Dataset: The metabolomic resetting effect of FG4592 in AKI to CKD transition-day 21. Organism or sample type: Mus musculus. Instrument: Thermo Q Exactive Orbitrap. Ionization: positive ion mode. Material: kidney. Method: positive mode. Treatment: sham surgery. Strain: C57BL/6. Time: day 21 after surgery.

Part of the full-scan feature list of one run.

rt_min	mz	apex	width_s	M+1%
13.17	109.5	6.6e5	39	-
13.17	200.0	4.1e5	73	-
13.17	116.5	3.3e5	27	-
13.17	125.1	2.9e5	18	-
13.17	818.1	2.5e5	27	-
13.19	546.3	1.5e6	16	40
13.19	137.1	1.4e6	12	-
13.19	130.5	1.3e6	41	-
13.19	120.0	1.2e6	81	-
13.19	338.3	9.2e5	7	-
13.19	286.3	7.4e5	7	-
13.19	172.2	4.6e5	13	-
13.19	155.1	2.7e5	49	-
13.19	387.2	2.5e5	13	-
13.22	226.1	3.6e6	7	-
13.22	332.3	3.2e6	7	22
13.22	362.8	2.8e6	7	-
13.22	242.3	2.5e6	6	19
13.22	172.2	2.5e6	7	-
13.22	330.2	2.0e6	4	-
13.22	205.1	1.8e6	54	13
13.22	183.0	1.8e6	43	-
13.22	166.1	1.6e6	30	-
13.22	723.6	1.1e6	9	42
13.22	120.1	9.4e5	19	-
13.22	193.0	6.6e5	39	-
13.22	150.1	5.7e5	11	-
13.22	121.0	5.7e5	49	-
13.22	274.3	5.5e5	31	-
13.22	107.1	5.4e5	51	-
13.22	125.5	4.1e5	45	-
13.22	153.0	3.9e5	46	-
13.22	354.9	3.6e5	39	-
13.24	132.1	2.5e6	18	8
13.24	116.1	2.5e6	16	-
13.24	185.0	2.1e6	78	12
13.24	784.6	1.7e6	19	-
13.24	90.5	1.2e6	12	-
13.24	304.3	9.8e5	6	-
13.24	127.1	7.1e5	12	-
13.24	302.3	5.3e5	13	-
13.24	146.1	4.2e5	27	-
13.24	289.3	3.3e5	15	-
13.24	125.1	3.1e5	41	-
13.24	237.2	2.5e5	46	-
13.24	154.0	2.5e5	55	-
13.24	139.1	2.5e5	78	-
13.27	159.0	1.6e6	25	17
13.27	256.3	1.5e6	6	-
13.27	196.0	1.4e6	55	-
13.27	415.2	1.3e6	7	-
13.27	336.3	1.2e6	13	27
13.27	111.5	8.9e5	50	-
13.27	295.2	8.8e5	25	-
13.27	111.1	5.8e5	19	-
13.27	237.0	4.8e5	34	-
13.27	119.1	3.7e5	48	-
13.27	224.0	3.7e5	51	-
13.27	344.3	3.4e5	12	-
13.27	402.3	2.9e5	8	-
13.27	141.0	2.7e5	64	-
13.27	592.4	2.6e5	21	-
13.27	152.1	2.1e5	27	-
13.29	166.0	2.6e6	49	-
13.29	171.1	1.7e6	51	-
13.29	137.0	1.6e6	18	-
13.29	104.1	1.1e6	39	-
13.29	331.3	7.4e5	9	-
13.29	112.5	6.2e5	13	-
13.29	296.3	5.9e5	8	-
13.29	177.1	5.5e5	6	-
13.29	151.1	5.4e5	47	-
13.29	223.1	5.2e5	67	-
13.29	632.4	3.4e5	19	-
13.32	354.3	1.1e6	7	-
13.32	132.0	9.3e5	30	-
13.32	314.3	6.6e5	7	-
13.32	219.2	5.8e5	6	-
13.32	168.0	4.3e5	25	-
13.32	392.3	4.3e5	7	-
13.32	801.7	2.8e5	12	-
13.32	330.3	2.5e5	9	-
13.32	310.3	2.5e5	16	-
13.34	155.0	3.6e6	15	-
13.34	132.5	3.0e6	79	18
13.34	159.0	1.4e6	40	-
13.34	207.0	1.4e6	76	-
13.34	198.0	1.0e6	81	-
13.34	130.1	6.8e5	51	-
13.34	179.0	6.3e5	72	-
13.34	158.1	4.4e5	7	-
13.34	141.0	3.0e5	9	-
13.34	122.1	2.5e5	39	-
13.34	645.3	2.5e5	18	-
13.34	818.5	2.3e5	16	-
13.37	296.2	3.0e6	25	21
13.37	327.0	1.5e6	4	-
13.37	338.3	1.4e6	6	29
13.37	526.3	1.1e6	12	-
13.37	90.5	1.1e6	15	-
